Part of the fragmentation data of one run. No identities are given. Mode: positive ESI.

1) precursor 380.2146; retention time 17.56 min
* 86.097/100
* 55.057/33
* 215.156/15
* 215.111/14
* 167.122/12
* 105.066/11
* 169.130/11
* 89.062/7
* 86.965/6
* 261.041/5

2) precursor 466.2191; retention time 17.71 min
* 234.089/100
* 319.154/24
* 206.091/22
* 112.049/15
* 191.087/8
* 236.763/5
* 146.049/5

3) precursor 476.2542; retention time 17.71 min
* 148.076/100
* 105.067/45
* 122.094/16
* 252.133/12
* 149.062/7
* 164.109/6
* 103.054/5
* 77.040/5

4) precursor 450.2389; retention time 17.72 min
* 105.071/100
* 110.071/75
* 283.118/40
* 121.062/34
* 137.071/27
* 280.095/26
* 164.066/14
* 69.074/12

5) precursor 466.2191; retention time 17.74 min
* 234.085/100
* 112.046/21
* 319.151/15
* 84.042/13
* 123.051/10
* 302.120/10
* 95.056/10
* 70.033/9
* 381.160/6
* 55.056/6
* 215.125/5
* 105.066/5
* 147.044/4
* 187.094/4

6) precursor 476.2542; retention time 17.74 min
* 105.067/100
* 148.071/97
* 252.135/56
* 164.109/44
* 122.094/34
* 130.061/26
* 196.060/13
* 251.141/12
* 182.058/8
* 355.131/8

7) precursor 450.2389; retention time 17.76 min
* 105.067/100
* 122.094/46
* 121.069/24
* 269.171/10
* 128.061/8
* 184.999/7
* 257.135/5
* 164.076/4
* 74.058/4

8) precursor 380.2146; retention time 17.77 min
* 86.097/100
* 307.180/53
* 163.110/27
* 103.057/12
* 105.066/8
* 120.066/6
* 242.249/6

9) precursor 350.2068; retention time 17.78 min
* 74.097/100
* 105.067/61
* 130.048/15
* 177.122/11

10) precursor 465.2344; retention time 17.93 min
* 72.077/100
* 293.158/57
* 102.052/56
* 75.052/52
* 159.073/37
* 84.041/32
* 273.161/23
* 197.131/19
* 205.093/18
* 287.132/12
* 130.053/11
* 141.060/9
* 243.122/7
* 254.149/6
* 255.118/6
* 273.227/5

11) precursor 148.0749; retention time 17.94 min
* 105.070/100
* 130.061/51
* 72.934/24
* 130.167/19
* 97.962/9

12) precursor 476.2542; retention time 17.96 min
* 130.066/100
* 105.068/86
* 148.072/33
* 164.106/25
* 252.133/24
* 103.049/14
* 217.099/9

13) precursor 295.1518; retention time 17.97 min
* 130.062/100
* 145.046/69
* 84.079/38
* 227.138/33
* 177.088/31
* 162.074/31
* 202.109/26
* 169.091/24
* 128.106/24
* 58.061/21
* 105.066/19
* 131.049/15
* 148.081/13
* 81.068/12
* 144.065/8
* 285.138/6
* 252.119/5
* 103.023/5

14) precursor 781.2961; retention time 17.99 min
* 126.054/100
* 84.042/31
* 108.045/22
* 177.068/13
* 112.036/13
* 310.178/9
* 195.079/9
* 127.038/9
* 219.075/9
* 57.033/7
* 237.080/7
* 118.031/7
* 105.065/6
* 151.042/6
* 162.099/4

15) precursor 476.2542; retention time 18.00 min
* 130.066/100
* 105.070/59
* 174.051/44
* 122.090/34
* 148.076/32
* 252.140/23
* 103.049/9
* 153.091/9
* 311.182/7
* 251.150/5
* 253.310/5
* 215.122/4

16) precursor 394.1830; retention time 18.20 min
* 104.053/100
* 116.064/35
* 56.048/24
* 125.067/16
* 257.081/5

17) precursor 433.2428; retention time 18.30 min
* 116.078/100
* 106.073/93
* 80.013/42
* 303.096/29
* 205.085/13
* 168.815/13
* 106.120/5

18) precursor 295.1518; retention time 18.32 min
* 102.090/100
* 123.114/82
* 130.062/64
* 163.105/60
* 81.073/52
* 277.865/50
* 134.097/47
* 174.053/35
* 140.138/31
* 252.138/29
* 227.135/28
* 250.156/20
* 249.859/15
* 203.102/8
* 92.861/8
* 105.069/6
* 202.107/6
* 174.111/6

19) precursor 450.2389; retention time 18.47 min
* 105.068/100
* 122.094/79
* 81.072/43
* 147.060/28
* 287.163/27
* 120.081/11
* 269.165/6

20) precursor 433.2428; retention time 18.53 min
* 143.115/100
* 116.071/68
* 205.098/60
* 123.120/42
* 166.049/41
* 101.036/36
* 173.090/16
* 121.100/13
* 240.121/12
* 315.122/8

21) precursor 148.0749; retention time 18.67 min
* 148.073/100
* 88.913/28
* 130.065/24
* 105.066/17

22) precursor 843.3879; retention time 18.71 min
* 113.070/100
* 114.055/79
* 96.044/33
* 131.078/31
* 86.055/29
* 232.123/22
* 187.105/20
* 152.076/19
* 70.067/16
* 322.130/15
* 373.175/13
* 304.179/12
* 85.072/11
* 271.130/11
* 208.101/9
* 307.105/8
* 278.141/8
* 124.036/7

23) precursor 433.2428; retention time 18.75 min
* 229.148/100
* 70.065/99
* 205.099/63
* 127.088/42
* 116.072/10
* 105.067/10
* 217.138/9
* 71.017/7
* 127.914/5

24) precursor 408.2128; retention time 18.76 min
* 86.096/100
* 102.051/57
* 129.072/39
* 197.124/38
* 114.054/28
* 155.044/26
* 225.133/23
* 132.094/15
* 151.083/11

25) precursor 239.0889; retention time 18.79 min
* 207.059/100
* 179.058/11
* 181.077/7

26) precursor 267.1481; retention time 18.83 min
* 120.080/100
* 83.083/44
* 103.054/32
* 205.069/25
* 249.084/13
* 189.117/12

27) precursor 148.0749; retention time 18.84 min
* 148.074/100
* 131.044/35
* 103.058/25
* 105.066/7
* 130.062/4

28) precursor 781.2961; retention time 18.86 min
* 96.044/100
* 112.038/69
* 126.051/40
* 153.063/37
* 131.020/20
* 109.021/18
* 213.075/16
* 471.182/16
* 105.068/14
* 177.063/9
* 199.937/5

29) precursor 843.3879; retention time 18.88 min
* 113.070/100
* 131.076/57
* 114.053/41
* 70.065/21
* 85.072/16
* 68.047/15
* 96.039/15
* 74.061/11
* 171.108/11
* 419.194/11
* 271.141/10
* 208.105/8
* 372.174/8
* 181.102/6
* 132.887/5
* 226.107/5
* 289.976/5
* 130.048/4

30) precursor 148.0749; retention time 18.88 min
* 148.075/100
* 103.050/17
* 130.060/15
* 105.066/13
* 97.947/4
* 79.059/2
* 88.927/1

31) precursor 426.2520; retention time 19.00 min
* 105.069/100
* 245.127/66
* 202.109/59
* 113.069/37
* 70.063/36
* 246.244/14
* 145.933/13
* 122.094/12
* 146.028/9
* 253.085/8
* 249.803/8
* 244.143/8
* 108.038/5

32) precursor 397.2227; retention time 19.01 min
* 232.145/100
* 83.057/52
* 101.071/43
* 122.100/26
* 105.065/15
* 77.038/12
* 233.128/9
* 274.045/7
* 165.093/6
* 107.847/6
* 278.913/5
* 87.039/5

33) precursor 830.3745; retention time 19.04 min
* 335.137/100
* 500.218/76
* 665.298/30
* 830.374/28
* 114.051/13
* 578.244/12
* 254.102/9
* 429.912/7
* 501.049/6
* 787.379/6
* 292.088/6
* 655.013/5
* 743.316/4

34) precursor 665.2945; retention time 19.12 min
* 500.210/100
* 335.135/60
* 189.127/34
* 413.163/33
* 125.050/19
* 484.223/18
* 501.243/17
* 266.105/13
* 482.203/13
* 604.100/12
* 231.099/10
* 578.244/8
* 248.098/6
* 414.231/6
* 544.442/6
* 502.489/4

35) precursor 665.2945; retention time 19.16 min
* 335.134/100
* 500.209/53
* 665.294/32
* 325.145/28
* 160.096/18
* 482.214/17
* 277.122/14
* 87.070/12
* 413.417/11
* 413.185/10
* 170.059/7
* 361.314/6
* 335.303/6
* 217.110/5
* 333.765/5

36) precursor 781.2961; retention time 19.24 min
* 112.038/100
* 126.056/52
* 213.082/37
* 146.029/29
* 84.041/25
* 153.067/19
* 96.040/16
* 109.029/16
* 177.063/15
* 144.065/13
* 183.072/11
* 273.106/9
* 207.072/8
* 162.067/7
* 231.086/6
* 107.054/6
* 148.070/6

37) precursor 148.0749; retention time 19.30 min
* 105.069/100
* 148.071/59
* 130.064/29
* 130.027/9

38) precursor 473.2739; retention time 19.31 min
* 86.097/100
* 70.063/66
* 213.122/63
* 231.112/29
* 144.064/28
* 116.062/15
* 232.117/14
* 183.142/5

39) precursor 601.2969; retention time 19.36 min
* 86.061/100
* 149.091/53
* 271.149/18
* 68.051/17
* 131.081/16
* 272.122/15
* 201.065/15
* 210.115/5

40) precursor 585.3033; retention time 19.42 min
* 86.057/100
* 70.062/81
* 122.094/66
* 165.101/61
* 129.101/50
* 89.056/32
* 187.095/24
* 224.098/24
* 317.133/22
* 113.071/21
* 131.084/21
* 213.144/16
* 159.065/13
* 583.214/9
* 187.133/4
* 112.987/4

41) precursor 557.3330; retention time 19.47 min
* 86.096/100
* 132.102/59
* 122.102/11
* 171.979/4

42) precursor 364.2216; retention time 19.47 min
* 72.080/100
* 364.225/65
* 116.066/22
* 123.119/18

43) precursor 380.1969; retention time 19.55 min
* 233.125/100
* 187.121/35
* 105.067/34
* 188.115/9
* 312.078/7
* 171.097/5
* 248.083/5
* 325.089/5

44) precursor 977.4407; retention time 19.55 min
* 500.214/100
* 335.130/57
* 271.115/20
* 105.069/12
* 266.104/6
* 258.858/6
* 113.075/6
* 336.075/4

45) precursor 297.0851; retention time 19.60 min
* 265.060/100
* 171.115/14
* 222.047/11
* 224.975/10
* 237.062/9
* 222.948/9
* 171.155/7

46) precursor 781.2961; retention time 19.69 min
* 96.040/100
* 206.061/93
* 162.074/79
* 112.042/79
* 118.039/68
* 195.074/62
* 213.084/54
* 126.048/53
* 146.025/38
* 76.018/28
* 84.042/26
* 124.032/23
* 153.066/23
* 272.126/17
* 182.059/14
* 245.076/14
* 360.143/10
* 503.227/8

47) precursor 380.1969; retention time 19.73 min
* 233.121/100
* 83.060/53
* 187.117/48
* 105.073/11
* 234.976/10
* 243.095/9
* 233.256/8

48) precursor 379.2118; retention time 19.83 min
* 344.690/100
* 83.059/40
* 232.130/35
* 156.032/19
* 122.948/9
* 344.908/5
* 233.091/4
* 232.884/4

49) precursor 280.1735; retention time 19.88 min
* 86.097/100
* 87.100/54
* 132.098/27
* 133.104/11
* 202.104/4

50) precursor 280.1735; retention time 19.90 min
* 86.096/100
* 87.101/32
* 132.100/30
* 133.104/14

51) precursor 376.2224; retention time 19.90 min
* 86.096/100
* 116.068/38
* 229.150/21

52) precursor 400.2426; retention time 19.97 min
* 131.082/100
* 105.069/77
* 70.065/64
* 122.095/55
* 114.057/37
* 123.099/35
* 115.059/32
* 106.106/27
* 132.085/23
* 71.066/22
* 106.071/9
* 235.151/8
* 217.141/8
* 88.078/5
* 206.140/4

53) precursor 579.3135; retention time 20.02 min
* 154.084/100
* 110.074/36
* 301.155/29
* 180.060/19
* 81.065/16
* 156.075/13
* 152.102/5

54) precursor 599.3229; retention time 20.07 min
* 105.068/100
* 122.094/74
* 269.161/15
* 173.092/10
* 245.124/7
* 227.126/5

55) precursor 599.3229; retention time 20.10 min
* 105.069/100
* 122.094/60
* 269.165/23
* 113.072/8
* 313.137/7
* 201.110/6

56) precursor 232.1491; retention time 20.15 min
* 105.069/100
* 72.047/13
* 111.053/13
* 97.073/13
* 107.085/7
* 67.051/5
* 85.073/5
* 109.101/5
* 59.036/4
* 68.049/4

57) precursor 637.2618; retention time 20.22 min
* 97.029/100
* 85.026/98
* 148.076/84
* 127.039/82
* 109.026/76
* 145.048/57
* 81.032/52
* 83.089/28
* 122.093/19
* 113.866/16
* 250.310/16
* 145.819/13
* 138.018/12
* 292.124/11
* 615.022/11
* 105.069/11
* 176.146/11
* 111.078/10

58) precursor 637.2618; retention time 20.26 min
* 105.068/100
* 97.025/51
* 148.072/44
* 73.026/27
* 106.070/23
* 109.027/16
* 69.032/14
* 105.115/14
* 292.116/13
* 310.125/12
* 326.133/9
* 99.041/7
* 441.221/6
* 127.042/5

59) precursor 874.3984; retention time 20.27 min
* 113.068/100
* 131.080/40
* 114.050/28
* 232.136/24
* 96.039/18
* 116.067/15
* 261.152/13
* 516.348/8
* 258.103/8
* 214.110/8
* 86.058/6
* 262.131/6
* 110.066/4
* 70.060/4
* 103.114/4

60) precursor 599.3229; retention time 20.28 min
* 105.069/100
* 148.074/40
* 122.095/18
* 269.159/10
* 51.023/9
* 91.053/5
* 130.064/5

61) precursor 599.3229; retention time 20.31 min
* 105.070/100
* 148.074/84
* 122.093/50
* 269.164/22
* 91.053/16
* 103.052/6
* 130.063/6
* 119.046/4

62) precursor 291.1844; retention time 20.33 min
* 291.183/100
* 105.068/59
* 81.070/25
* 102.091/18
* 86.067/7

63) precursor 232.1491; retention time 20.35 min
* 105.069/100
* 128.101/18
* 111.054/14
* 59.036/9
* 68.046/8
* 56.959/7
* 69.067/5
* 85.083/4

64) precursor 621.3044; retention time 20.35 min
* 621.302/100
* 456.232/62
* 291.142/39
* 335.131/32
* 317.125/17
* 87.100/13
* 248.094/8
* 172.131/6
* 177.115/3

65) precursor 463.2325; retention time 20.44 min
* 152.068/100
* 195.073/94
* 134.062/28
* 124.074/17
* 98.059/10
* 151.087/8
* 394.756/6

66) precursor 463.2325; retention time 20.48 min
* 195.075/100
* 152.069/96
* 144.065/22
* 122.099/17
* 77.041/11
* 227.113/10
* 134.058/8
* 59.052/8
* 151.086/6
* 169.091/4

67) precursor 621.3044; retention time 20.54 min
* 291.147/100
* 621.306/75
* 335.134/50
* 456.222/42
* 438.228/31
* 378.171/8
* 158.062/8
* 464.161/7
* 309.147/7
* 456.768/5

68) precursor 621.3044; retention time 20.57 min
* 456.227/100
* 335.143/81
* 291.154/47
* 413.176/47
* 500.206/33
* 186.082/20
* 202.086/18
* 292.120/7
* 605.257/7
* 617.048/4

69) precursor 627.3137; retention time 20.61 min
* 86.059/100
* 105.069/65
* 127.972/37
* 120.078/34
* 115.088/34
* 77.038/33
* 315.154/31
* 215.123/28
* 299.133/25
* 113.066/19
* 201.073/19
* 116.065/18
* 131.074/17
* 97.079/12
* 69.056/9
* 79.091/9
* 279.138/7
* 122.089/7

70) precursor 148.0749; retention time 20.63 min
* 148.074/100
* 105.066/49
* 130.064/11
* 119.047/10

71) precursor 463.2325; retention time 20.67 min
* 195.075/100
* 152.070/40
* 127.053/14
* 70.064/5

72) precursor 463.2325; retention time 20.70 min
* 152.067/100
* 195.074/52
* 72.082/15
* 135.059/13
* 169.098/13
* 261.119/12

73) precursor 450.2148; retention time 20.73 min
* 110.070/100
* 182.053/25
* 156.077/11
* 136.044/11
* 55.017/8
* 66.030/5

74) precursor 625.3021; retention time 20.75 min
* 120.080/100
* 166.084/64
* 131.049/11
* 70.064/7
* 149.054/6

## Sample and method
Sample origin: Streptomyces sp.
Acquired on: 6530A Q-TOF LC/MS
Latitude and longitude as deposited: 18.06 N, 89.48 W
Strain: KL118A
Dataset: Mexican Actinobacterial Isolates
MassIVE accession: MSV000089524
